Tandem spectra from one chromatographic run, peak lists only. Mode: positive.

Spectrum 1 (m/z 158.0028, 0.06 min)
n MZ Abundance
1 125.0024 100
2 97.0077 48
3 106.9919 30
4 78.9969 8
5 148.0184 3

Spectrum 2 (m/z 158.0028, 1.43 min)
n MZ Abundance
1 125.0025 100
2 97.0077 45
3 106.9920 28
4 98.0601 9
5 78.9970 7
6 148.0187 4
7 130.0652 3
8 70.0652 3
9 95.0856 2

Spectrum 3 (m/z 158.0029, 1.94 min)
n MZ Abundance
1 125.0024 100
2 97.0077 44
3 106.9919 28
4 78.9969 7
5 98.0601 5
6 148.0186 3
7 130.0650 2
8 130.0080 2

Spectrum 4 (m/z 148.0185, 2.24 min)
n MZ Abundance
1 148.0181 100
2 97.0074 98
3 130.0651 94
4 138.0341 84
5 58.0653 69
6 56.9651 65
7 120.0442 62
8 131.0492 54
9 56.0497 54
10 104.0704 51
11 121.0279 45
12 57.0338 43
13 120.0234 42
14 92.0494 38
15 84.0440 33
16 130.0079 28
17 130.0282 26

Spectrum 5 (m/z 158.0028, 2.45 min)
n MZ Abundance
1 125.0024 100
2 97.0077 47
3 106.9919 30
4 78.9969 7
5 148.0186 4
6 98.0600 4

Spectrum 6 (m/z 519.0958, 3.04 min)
n MZ Abundance
1 431.1171 100
2 449.1275 84
3 261.0322 40
4 264.9907 35
5 293.0222 28
6 233.0012 17
7 279.0427 9
8 475.1059 9
9 519.0962 7
10 233.0925 4
11 251.0117 4
12 275.0111 3
13 403.0865 3
14 463.1031 2
15 284.0491 2
16 234.9803 2

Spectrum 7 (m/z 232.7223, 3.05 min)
n MZ Abundance
1 205.0611 100
2 187.0503 73
3 215.0816 20
4 159.0555 12

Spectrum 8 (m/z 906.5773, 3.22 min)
n MZ Abundance
1 464.2823 100
2 126.0217 18
3 339.2681 14
4 321.2577 5
5 482.2925 5
6 215.1794 5
7 135.1166 4
8 208.0634 4
9 121.1009 3
10 161.1324 3
11 147.1168 3
12 107.0854 3
13 95.0854 3
14 211.1477 3
15 229.1588 3
16 133.1009 3
17 109.1010 3
18 119.0852 3

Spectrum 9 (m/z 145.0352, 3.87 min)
n MZ Abundance
1 122.0192 100
2 121.9661 81
3 62.9292 20
4 145.0354 14
5 97.0077 10
6 140.0299 5
7 118.0650 4
8 103.9555 4
9 117.0696 2

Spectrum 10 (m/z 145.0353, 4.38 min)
n MZ Abundance
1 122.0192 100
2 121.9661 75
3 62.9293 17
4 145.0354 16
5 97.0077 8
6 67.9725 7
7 103.9556 4
8 99.0440 4
9 140.0296 4
10 118.0651 4
11 104.0091 3
12 93.0367 2

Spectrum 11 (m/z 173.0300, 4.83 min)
n MZ Abundance
1 150.0143 100
2 122.0191 71
3 149.9405 24
4 99.0033 19
5 132.0035 18
6 173.0301 17
7 90.9033 11
8 145.0353 7
9 131.9295 5
10 97.0076 3

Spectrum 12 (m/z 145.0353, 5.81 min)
n MZ Abundance
1 121.9661 100
2 122.0192 84
3 62.9292 24
4 145.0354 14
5 97.0078 8
6 140.0300 8
7 103.9555 7
8 99.0443 3
9 78.9970 2

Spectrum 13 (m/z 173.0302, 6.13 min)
n MZ Abundance
1 150.0144 100
2 122.0192 71
3 149.9406 27
4 173.0303 20
5 99.0033 20
6 132.0034 19
7 90.9033 15
8 145.0354 10
9 131.9299 7
10 97.0079 3

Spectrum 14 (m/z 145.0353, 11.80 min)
n MZ Abundance
1 121.9662 100
2 122.0193 58
3 62.9293 24
4 145.0357 7
5 140.0296 6
6 103.9558 6
7 97.0076 5

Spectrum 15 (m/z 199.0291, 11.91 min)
n MZ Abundance
1 125.0025 100
2 158.0030 48
3 106.9920 40
4 176.0134 33
5 97.0077 26
6 148.0186 10
7 74.0964 9
8 78.9970 8
9 130.0077 5
10 129.9791 3
11 100.0759 3
12 69.0699 2

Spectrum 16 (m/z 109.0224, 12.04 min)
n MZ Abundance
1 87.0041 100
2 86.0064 37
3 96.0094 18
4 95.0117 8
5 77.9987 6
6 72.9371 3

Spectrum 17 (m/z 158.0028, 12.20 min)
n MZ Abundance
1 125.0024 100
2 97.0077 47
3 106.9919 30
4 78.9970 8
5 148.0187 5
6 130.0080 2
7 158.0035 2

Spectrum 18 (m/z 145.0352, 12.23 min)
n MZ Abundance
1 122.0192 100
2 121.9661 17
3 97.0077 10
4 99.0442 6
5 62.9292 5
6 145.0358 4
7 140.0297 3
8 78.9971 2
9 127.0386 2

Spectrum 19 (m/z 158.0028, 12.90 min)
n MZ Abundance
1 125.0024 100
2 97.0077 45
3 106.9919 30
4 78.9970 8
5 148.0186 3
6 55.9347 3
7 158.0034 2

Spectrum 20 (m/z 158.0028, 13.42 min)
n MZ Abundance
1 125.0024 100
2 97.0077 46
3 106.9919 29
4 78.9969 8
5 148.0186 4

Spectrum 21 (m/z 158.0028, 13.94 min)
n MZ Abundance
1 125.0024 100
2 97.0077 46
3 106.9919 29
4 78.9969 8
5 148.0185 4

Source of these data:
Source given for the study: community of bacterial strains
Instrument: Q Exactive Plus
Sample: extract: ethyl acetate; material: bacterial culture ethyl acetate extract; setting: sponge outer cup; method: Q Exactive Plus, C18, positive mode; medium: marine broth
Dataset: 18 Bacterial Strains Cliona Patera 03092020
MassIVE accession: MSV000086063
